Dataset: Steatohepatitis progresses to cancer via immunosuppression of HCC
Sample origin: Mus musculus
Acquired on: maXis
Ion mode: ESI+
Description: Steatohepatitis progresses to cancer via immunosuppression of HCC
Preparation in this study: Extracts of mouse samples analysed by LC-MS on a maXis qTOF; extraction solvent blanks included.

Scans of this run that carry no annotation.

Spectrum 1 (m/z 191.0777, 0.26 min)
100.004 (27)
122.925 (287)
123.932 (36)
124.920 (39)
127.038 (28)
132.064 (31)
134.023 (54)
173.036 (64)
174.996 (27)
191.078 (999)

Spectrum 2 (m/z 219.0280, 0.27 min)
82.945 (104)
90.975 (143)
129.101 (70)
147.109 (65)
149.999 (480)
177.061 (579)
192.002 (70)
202.057 (130)
203.054 (70)
219.029 (999)

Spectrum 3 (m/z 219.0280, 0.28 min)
104.108 (224)
147.114 (82)
149.994 (181)
159.057 (104)
164.024 (60)
174.105 (91)
177.061 (367)
186.078 (63)
191.062 (65)
219.029 (999)

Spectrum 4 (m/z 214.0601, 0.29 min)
85.028 (59)
88.076 (47)
116.987 (44)
143.997 (44)
150.039 (54)
154.057 (77)
162.005 (52)
174.020 (54)
183.103 (66)
214.060 (999)

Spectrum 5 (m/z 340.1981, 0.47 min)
86.095 (231)
132.101 (999)
133.104 (76)
147.045 (30)
159.028 (141)
211.113 (40)
244.108 (29)
274.086 (86)
280.117 (38)
338.183 (46)

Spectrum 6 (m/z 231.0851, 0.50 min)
86.094 (268)
101.007 (55)
116.968 (55)
118.085 (68)
132.105 (133)
187.101 (58)
214.115 (63)
215.113 (53)
225.028 (70)
231.085 (999)

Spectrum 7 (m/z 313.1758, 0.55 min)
123.044 (154)
132.102 (586)
136.075 (561)
165.055 (414)
182.081 (999)
183.081 (135)
248.095 (121)
276.092 (263)
294.102 (468)
296.116 (163)

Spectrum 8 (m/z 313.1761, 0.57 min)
119.050 (184)
132.101 (466)
136.075 (581)
165.052 (191)
182.081 (999)
247.246 (164)
265.252 (94)
276.090 (200)
294.102 (411)
296.115 (161)

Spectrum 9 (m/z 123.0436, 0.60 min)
91.954 (64)
95.048 (160)
105.046 (183)
123.043 (999)

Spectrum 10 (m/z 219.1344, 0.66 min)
112.029 (50)
139.038 (85)
141.060 (49)
150.060 (49)
173.127 (129)
175.088 (58)
180.060 (50)
201.107 (49)
201.135 (70)
219.136 (999)

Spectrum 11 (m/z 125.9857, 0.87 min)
84.958 (999)
102.969 (47)
125.987 (66)

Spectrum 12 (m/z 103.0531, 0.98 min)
77.036 (145)
84.958 (121)
95.052 (68)
103.053 (999)

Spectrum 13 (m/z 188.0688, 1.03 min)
86.060 (90)
86.096 (313)
113.965 (103)
118.088 (132)
126.052 (93)
133.034 (100)
142.122 (364)
161.858 (103)
177.974 (110)
188.071 (999)

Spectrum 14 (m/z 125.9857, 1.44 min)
84.958 (999)
87.103 (35)
114.021 (76)
116.931 (71)
120.980 (91)
125.986 (124)

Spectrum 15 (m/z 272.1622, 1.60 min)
86.096 (457)
110.071 (236)
127.087 (671)
155.081 (683)
157.132 (256)
175.117 (201)
185.129 (210)
186.077 (163)
215.141 (435)
272.163 (999)

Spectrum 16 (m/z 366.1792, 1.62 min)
86.095 (185)
101.069 (276)
123.055 (853)
136.077 (168)
223.124 (267)
251.114 (862)
329.178 (172)
364.150 (116)
364.200 (196)
366.179 (999)

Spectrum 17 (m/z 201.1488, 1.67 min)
86.095 (999)
98.973 (122)
116.068 (80)
130.100 (66)
133.097 (54)
158.092 (85)
173.095 (55)
175.119 (578)
176.122 (80)
201.148 (788)

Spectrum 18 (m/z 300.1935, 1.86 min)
86.095 (226)
185.164 (87)
187.109 (999)
201.125 (91)
211.145 (247)
213.160 (185)
250.155 (195)
253.133 (175)
298.130 (86)
300.196 (614)

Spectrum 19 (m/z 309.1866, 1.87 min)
86.095 (999)
87.099 (108)
173.129 (280)
175.120 (197)
187.145 (218)
201.125 (96)
215.142 (238)
287.137 (105)
304.163 (86)
309.188 (580)

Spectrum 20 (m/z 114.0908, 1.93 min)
79.052 (60)
90.947 (124)
114.091 (999)

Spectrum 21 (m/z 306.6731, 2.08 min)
86.095 (999)
110.070 (121)
176.081 (137)
199.181 (149)
201.122 (123)
239.115 (98)
267.109 (209)
272.175 (179)
305.159 (138)
306.672 (576)

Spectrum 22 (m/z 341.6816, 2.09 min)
86.096 (999)
110.071 (416)
130.087 (83)
200.141 (96)
228.135 (165)
229.156 (151)
267.109 (131)
306.122 (225)
324.131 (153)
341.682 (999)

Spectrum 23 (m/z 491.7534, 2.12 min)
86.095 (306)
240.134 (164)
242.150 (171)
255.146 (208)
258.146 (210)
275.174 (142)
363.185 (154)
386.205 (463)
482.748 (112)
491.753 (999)

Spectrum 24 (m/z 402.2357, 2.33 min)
86.095 (247)
136.077 (88)
185.166 (91)
189.132 (77)
215.141 (120)
272.123 (78)
286.177 (77)
289.154 (128)
400.199 (100)
402.237 (999)

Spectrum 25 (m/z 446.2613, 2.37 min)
86.095 (820)
136.076 (480)
187.107 (414)
200.141 (798)
216.099 (426)
228.134 (823)
297.160 (653)
315.166 (772)
341.220 (426)
446.262 (999)

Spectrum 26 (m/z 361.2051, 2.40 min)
86.095 (299)
120.081 (346)
158.095 (136)
215.140 (119)
221.130 (999)
229.120 (313)
243.135 (392)
249.124 (348)
310.680 (101)
361.205 (591)

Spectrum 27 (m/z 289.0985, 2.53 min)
84.078 (85)
86.094 (160)
136.073 (67)
144.082 (75)
154.125 (86)
157.137 (68)
182.122 (156)
269.890 (68)
287.162 (139)
289.099 (999)

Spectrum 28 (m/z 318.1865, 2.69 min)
86.095 (999)
120.077 (307)
129.102 (349)
132.102 (267)
136.075 (203)
157.136 (709)
185.128 (982)
205.096 (273)
316.224 (226)
318.182 (425)

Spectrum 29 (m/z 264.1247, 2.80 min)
84.042 (67)
84.078 (71)
107.047 (134)
108.052 (77)
116.070 (411)
120.082 (138)
149.019 (75)
218.111 (158)
248.786 (73)
264.125 (999)

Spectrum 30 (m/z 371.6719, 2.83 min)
86.095 (927)
110.069 (836)
116.068 (470)
120.081 (403)
153.066 (459)
198.087 (726)
217.133 (452)
243.134 (999)
245.130 (468)
369.735 (452)

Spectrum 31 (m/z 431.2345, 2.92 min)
86.095 (390)
110.070 (329)
120.080 (463)
129.102 (226)
141.101 (289)
169.098 (650)
171.113 (275)
234.147 (256)
316.166 (360)
431.233 (999)

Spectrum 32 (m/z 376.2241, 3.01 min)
86.095 (487)
120.080 (926)
217.137 (588)
229.156 (338)
245.128 (393)
247.144 (420)
263.134 (294)
374.215 (999)
374.715 (676)
376.226 (859)

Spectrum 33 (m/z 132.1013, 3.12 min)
86.095 (999)
87.099 (47)
113.959 (28)
115.965 (32)
132.101 (851)

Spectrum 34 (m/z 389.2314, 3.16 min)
86.095 (368)
120.079 (673)
130.084 (215)
147.112 (301)
183.152 (155)
191.119 (999)
219.116 (372)
260.201 (175)
275.150 (167)
389.232 (949)

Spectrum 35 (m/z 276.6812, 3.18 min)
86.095 (999)
110.072 (205)
123.116 (118)
132.104 (154)
166.063 (172)
192.068 (105)
233.171 (159)
242.142 (126)
251.157 (108)
269.163 (157)

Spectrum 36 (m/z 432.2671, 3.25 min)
86.094 (486)
120.080 (710)
136.075 (322)
229.157 (265)
249.157 (186)
394.711 (344)
395.209 (177)
408.706 (139)
429.891 (109)
432.265 (999)

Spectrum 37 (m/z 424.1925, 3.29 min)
120.080 (81)
124.078 (79)
180.103 (800)
181.107 (89)
196.137 (80)
303.173 (999)
304.175 (150)
408.211 (71)
422.174 (74)
424.196 (78)

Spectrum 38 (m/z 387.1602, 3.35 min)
86.095 (46)
116.070 (61)
120.080 (41)
180.103 (999)
181.106 (106)
303.175 (66)
305.155 (33)
305.187 (244)
385.170 (35)
385.217 (37)

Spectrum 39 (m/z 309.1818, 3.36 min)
97.063 (240)
126.089 (372)
166.082 (225)
247.237 (240)
274.143 (201)
278.216 (196)
307.169 (220)
307.208 (191)
307.262 (196)
309.179 (999)

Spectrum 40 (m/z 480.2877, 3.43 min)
86.095 (530)
120.079 (199)
185.165 (761)
200.139 (151)
213.161 (682)
217.119 (151)
227.176 (234)
228.135 (171)
327.203 (162)
480.288 (999)

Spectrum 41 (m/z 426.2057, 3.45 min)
86.095 (45)
120.078 (30)
126.093 (40)
136.075 (52)
147.113 (31)
180.103 (999)
181.105 (70)
305.187 (411)
306.195 (46)
424.186 (124)

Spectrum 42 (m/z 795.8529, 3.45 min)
86.096 (158)
120.082 (440)
136.077 (182)
173.095 (167)
219.084 (214)
219.149 (331)
247.144 (229)
792.414 (162)
793.404 (194)
795.857 (999)

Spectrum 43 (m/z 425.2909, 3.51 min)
86.096 (290)
136.078 (316)
180.102 (999)
224.815 (222)
250.140 (198)
305.189 (228)
353.247 (482)
371.261 (573)
389.271 (768)
407.288 (201)

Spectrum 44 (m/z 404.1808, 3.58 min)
86.095 (171)
187.142 (250)
202.124 (132)
229.157 (522)
230.116 (227)
289.124 (132)
369.243 (208)
386.165 (260)
389.277 (150)
404.181 (999)

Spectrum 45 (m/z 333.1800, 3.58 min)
130.066 (282)
217.098 (145)
218.115 (153)
236.129 (342)
297.194 (158)
313.180 (164)
315.192 (153)
331.127 (145)
331.211 (346)
333.183 (999)

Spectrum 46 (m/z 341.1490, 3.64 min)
86.094 (150)
102.055 (97)
131.071 (84)
156.086 (80)
201.127 (78)
215.140 (90)
217.073 (152)
331.112 (81)
339.137 (77)
341.150 (999)

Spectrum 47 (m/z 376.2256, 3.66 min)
120.080 (399)
208.135 (397)
215.123 (101)
217.135 (183)
229.153 (909)
230.162 (220)
245.132 (185)
330.251 (223)
374.222 (101)
376.226 (999)

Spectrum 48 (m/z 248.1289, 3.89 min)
105.070 (184)
116.046 (97)
116.072 (784)
117.076 (116)
120.038 (77)
189.018 (73)
202.121 (181)
204.045 (85)
216.169 (82)
248.126 (999)

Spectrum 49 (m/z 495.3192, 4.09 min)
116.070 (68)
156.139 (51)
184.073 (146)
184.133 (97)
213.125 (999)
214.127 (100)
283.202 (65)
312.193 (103)
493.244 (54)
493.289 (46)

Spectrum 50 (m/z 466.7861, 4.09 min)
157.133 (999)
185.129 (959)
244.161 (394)
245.132 (442)
298.212 (398)
375.226 (362)
391.232 (330)
464.217 (342)
464.269 (418)
466.782 (529)

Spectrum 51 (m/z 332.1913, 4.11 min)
173.137 (359)
219.140 (384)
237.148 (310)
255.163 (256)
267.175 (339)
289.228 (305)
297.187 (268)
313.182 (285)
315.164 (421)
332.193 (999)

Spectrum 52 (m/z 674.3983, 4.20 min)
86.094 (175)
120.079 (207)
159.097 (251)
187.142 (175)
264.058 (158)
468.260 (156)
671.374 (158)
672.352 (307)
672.842 (144)
674.407 (999)

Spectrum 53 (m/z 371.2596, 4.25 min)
145.101 (123)
211.149 (122)
225.168 (110)
245.154 (149)
335.236 (281)
353.250 (919)
354.255 (205)
355.262 (201)
369.244 (120)
371.261 (999)

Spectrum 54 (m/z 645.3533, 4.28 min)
110.073 (77)
159.094 (68)
175.120 (156)
426.274 (73)
547.390 (999)
548.392 (302)
565.400 (729)
566.400 (201)
642.271 (79)
645.359 (171)

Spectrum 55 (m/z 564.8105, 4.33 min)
120.081 (650)
159.090 (133)
177.103 (173)
229.154 (153)
233.168 (320)
261.155 (306)
462.196 (160)
563.252 (122)
563.302 (257)
564.812 (999)

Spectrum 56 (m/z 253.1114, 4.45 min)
101.093 (195)
125.106 (340)
153.021 (244)
155.016 (238)
168.828 (179)
170.048 (999)
171.054 (179)
172.049 (192)
178.101 (241)
253.109 (934)

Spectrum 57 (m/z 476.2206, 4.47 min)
117.036 (616)
122.028 (109)
186.093 (370)
213.125 (110)
214.091 (999)
333.176 (137)
361.162 (706)
362.166 (107)
473.247 (137)
476.222 (311)

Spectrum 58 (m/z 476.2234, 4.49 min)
116.069 (303)
117.036 (500)
120.079 (149)
186.096 (160)
214.091 (999)
333.170 (205)
351.200 (135)
361.159 (805)
362.159 (106)
476.223 (264)

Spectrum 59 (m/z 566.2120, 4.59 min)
409.204 (97)
427.217 (365)
428.217 (108)
445.227 (534)
446.230 (132)
463.247 (76)
525.183 (204)
543.195 (999)
544.202 (232)
545.196 (102)

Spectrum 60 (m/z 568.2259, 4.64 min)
393.208 (152)
411.222 (383)
412.224 (114)
429.231 (236)
447.244 (182)
527.201 (650)
528.203 (161)
543.191 (161)
545.211 (999)
546.214 (203)

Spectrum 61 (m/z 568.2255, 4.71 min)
393.211 (242)
394.212 (105)
411.223 (510)
412.228 (128)
429.232 (285)
447.242 (289)
527.201 (727)
528.204 (165)
545.209 (999)
546.211 (172)

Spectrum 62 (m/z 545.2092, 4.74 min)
355.274 (872)
356.278 (304)
373.264 (421)
393.213 (284)
411.225 (617)
429.233 (426)
447.245 (872)
527.209 (407)
528.198 (299)
545.215 (999)

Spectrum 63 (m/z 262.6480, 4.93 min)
107.095 (216)
215.103 (180)
224.127 (412)
233.135 (999)
242.137 (623)
250.172 (216)
251.144 (247)
254.109 (180)
254.145 (391)
261.147 (422)

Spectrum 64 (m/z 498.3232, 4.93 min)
169.100 (480)
319.237 (475)
397.305 (285)
399.298 (410)
416.290 (335)
444.295 (495)
447.260 (285)
462.314 (485)
480.312 (604)
498.320 (999)

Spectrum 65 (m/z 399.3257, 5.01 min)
171.116 (186)
199.151 (212)
213.164 (182)
255.212 (182)
272.128 (172)
381.318 (999)
382.320 (365)
397.198 (291)
397.249 (480)
399.330 (783)

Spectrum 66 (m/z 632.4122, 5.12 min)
355.267 (869)
356.260 (284)
373.275 (632)
429.229 (254)
447.240 (586)
465.249 (417)
483.260 (237)
614.407 (230)
623.410 (252)
632.409 (999)

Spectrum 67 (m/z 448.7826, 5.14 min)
355.262 (999)
373.271 (438)
374.273 (267)
410.262 (593)
411.219 (481)
419.261 (652)
429.232 (490)
437.274 (661)
437.779 (363)
447.246 (847)

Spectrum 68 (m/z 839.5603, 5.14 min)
355.263 (313)
373.274 (241)
431.278 (999)
432.282 (218)
447.244 (151)
465.254 (184)
632.413 (326)
632.914 (201)
836.556 (254)
837.060 (268)

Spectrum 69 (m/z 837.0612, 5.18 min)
355.265 (514)
373.275 (534)
429.232 (208)
431.279 (999)
432.282 (213)
447.242 (220)
465.255 (210)
632.414 (261)
632.916 (270)
837.058 (464)

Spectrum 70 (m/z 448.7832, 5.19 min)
355.268 (501)
356.266 (352)
373.278 (498)
401.253 (392)
410.261 (525)
428.267 (450)
429.235 (501)
437.275 (838)
437.781 (363)
447.242 (999)

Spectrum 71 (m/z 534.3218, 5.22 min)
124.039 (87)
143.037 (63)
429.230 (73)
447.241 (105)
465.255 (258)
466.257 (68)
483.260 (104)
493.248 (126)
531.351 (73)
534.322 (999)

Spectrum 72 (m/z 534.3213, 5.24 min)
86.095 (146)
124.042 (184)
143.032 (213)
447.243 (174)
465.251 (326)
511.258 (224)
516.315 (144)
531.326 (146)
531.373 (177)
534.324 (999)

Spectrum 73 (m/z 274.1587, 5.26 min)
206.117 (337)
210.120 (411)
215.124 (508)
224.128 (537)
227.129 (280)
233.131 (611)
245.754 (285)
250.136 (999)
263.156 (799)
272.167 (382)

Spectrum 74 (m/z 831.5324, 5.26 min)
277.218 (467)
295.230 (242)
323.259 (391)
353.250 (368)
371.260 (344)
389.271 (999)
390.275 (253)
405.230 (803)
425.294 (329)
632.417 (430)

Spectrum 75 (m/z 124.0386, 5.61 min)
84.957 (43)
100.946 (36)
124.040 (999)

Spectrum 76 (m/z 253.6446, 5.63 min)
83.091 (159)
131.068 (176)
181.142 (171)
189.083 (180)
215.122 (240)
224.124 (999)
232.133 (189)
233.131 (476)
241.139 (180)
242.129 (232)

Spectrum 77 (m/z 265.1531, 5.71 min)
147.118 (116)
169.066 (118)
176.075 (110)
183.088 (136)
203.101 (183)
206.117 (203)
224.126 (950)
233.132 (659)
242.136 (999)
254.145 (460)

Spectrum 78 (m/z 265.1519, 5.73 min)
206.115 (261)
210.135 (193)
215.121 (189)
224.127 (734)
233.127 (983)
234.106 (201)
242.136 (879)
251.141 (257)
252.148 (180)
254.149 (999)

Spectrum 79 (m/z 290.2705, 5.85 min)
88.079 (116)
197.102 (89)
228.243 (145)
242.249 (150)
246.987 (87)
254.247 (113)
258.177 (82)
263.201 (97)
272.265 (82)
290.271 (999)

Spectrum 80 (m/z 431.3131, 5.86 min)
121.101 (235)
145.100 (228)
159.118 (460)
314.209 (241)
371.258 (197)
373.267 (216)
395.294 (298)
413.308 (999)
414.296 (298)
429.263 (530)

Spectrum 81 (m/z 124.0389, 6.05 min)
122.017 (24)
124.040 (999)

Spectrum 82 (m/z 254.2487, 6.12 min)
129.057 (68)
133.062 (98)
133.098 (85)
197.112 (74)
224.244 (72)
233.130 (107)
237.188 (144)
239.148 (107)
242.137 (124)
254.250 (999)

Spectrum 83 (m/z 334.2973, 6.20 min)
126.025 (340)
127.066 (185)
201.164 (211)
287.152 (175)
287.210 (258)
314.224 (273)
315.229 (258)
316.291 (366)
317.210 (263)
334.298 (999)

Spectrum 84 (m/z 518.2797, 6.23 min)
395.227 (246)
413.239 (387)
431.248 (474)
432.249 (130)
449.258 (424)
450.265 (137)
467.272 (407)
477.252 (93)
495.265 (999)
496.268 (154)

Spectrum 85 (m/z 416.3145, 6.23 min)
135.117 (105)
147.115 (102)
161.132 (127)
195.138 (71)
215.184 (71)
221.154 (100)
357.216 (78)
357.280 (999)
358.281 (227)
375.298 (199)

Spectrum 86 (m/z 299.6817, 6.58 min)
135.079 (173)
215.122 (216)
220.131 (330)
229.136 (160)
238.144 (351)
247.147 (175)
256.154 (999)
265.160 (430)
268.164 (340)
280.269 (190)

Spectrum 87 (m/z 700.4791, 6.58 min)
184.071 (65)
197.190 (45)
250.255 (57)
268.266 (999)
269.267 (175)
286.276 (647)
287.278 (140)
651.456 (47)
697.488 (60)
700.471 (85)

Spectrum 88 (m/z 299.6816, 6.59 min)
107.084 (143)
196.111 (159)
206.115 (205)
224.118 (125)
238.141 (351)
247.146 (500)
249.141 (172)
256.152 (999)
265.159 (330)
268.159 (228)

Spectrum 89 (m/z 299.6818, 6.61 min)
135.078 (204)
173.134 (187)
247.146 (430)
256.154 (831)
257.155 (204)
264.269 (207)
265.161 (717)
268.158 (549)
277.166 (312)
282.283 (999)

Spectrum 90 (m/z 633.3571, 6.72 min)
85.027 (50)
117.069 (41)
133.098 (51)
144.104 (52)
274.111 (84)
282.285 (51)
300.288 (89)
318.304 (599)
319.307 (114)
633.358 (999)

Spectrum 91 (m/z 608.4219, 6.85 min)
357.281 (879)
358.284 (221)
395.232 (136)
413.238 (464)
431.250 (482)
432.251 (157)
449.258 (457)
450.262 (150)
467.266 (139)
608.423 (999)

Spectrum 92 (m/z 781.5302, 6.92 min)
123.116 (37)
173.133 (41)
243.212 (43)
261.226 (44)
307.265 (999)
308.267 (248)
339.268 (39)
357.280 (584)
358.283 (120)
375.291 (80)

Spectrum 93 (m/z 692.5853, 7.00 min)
252.271 (46)
253.276 (30)
264.272 (54)
282.281 (999)
283.285 (208)
284.283 (40)
299.197 (28)
300.291 (676)
301.295 (136)
357.280 (31)

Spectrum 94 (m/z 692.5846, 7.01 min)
121.102 (28)
252.270 (92)
264.268 (73)
265.281 (36)
282.280 (999)
283.284 (229)
300.205 (27)
300.291 (794)
301.296 (184)
357.281 (42)

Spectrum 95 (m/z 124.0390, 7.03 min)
123.055 (200)
123.088 (110)
124.016 (144)
124.039 (999)
124.085 (276)

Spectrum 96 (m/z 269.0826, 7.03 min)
192.105 (74)
194.978 (74)
226.060 (72)
228.127 (81)
241.112 (93)
242.139 (72)
254.062 (117)
265.155 (76)
267.124 (91)
269.081 (999)

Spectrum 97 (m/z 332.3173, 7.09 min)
123.121 (92)
129.071 (92)
135.081 (145)
149.129 (86)
167.089 (99)
207.064 (97)
213.120 (86)
326.158 (94)
330.249 (89)
332.321 (999)

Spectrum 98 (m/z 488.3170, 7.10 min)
133.103 (53)
299.257 (44)
313.277 (77)
335.195 (41)
463.201 (61)
485.346 (62)
486.309 (51)
486.367 (101)
486.409 (43)
488.321 (999)

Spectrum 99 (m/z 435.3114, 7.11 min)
147.119 (138)
163.118 (115)
303.198 (147)
369.236 (127)
384.324 (122)
416.348 (129)
417.343 (147)
433.198 (999)
433.305 (122)
435.309 (223)

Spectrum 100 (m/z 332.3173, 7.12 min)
205.158 (34)
266.282 (42)
284.290 (40)
296.293 (189)
314.308 (221)
315.312 (41)
316.313 (32)
330.248 (26)
330.290 (23)
332.319 (999)
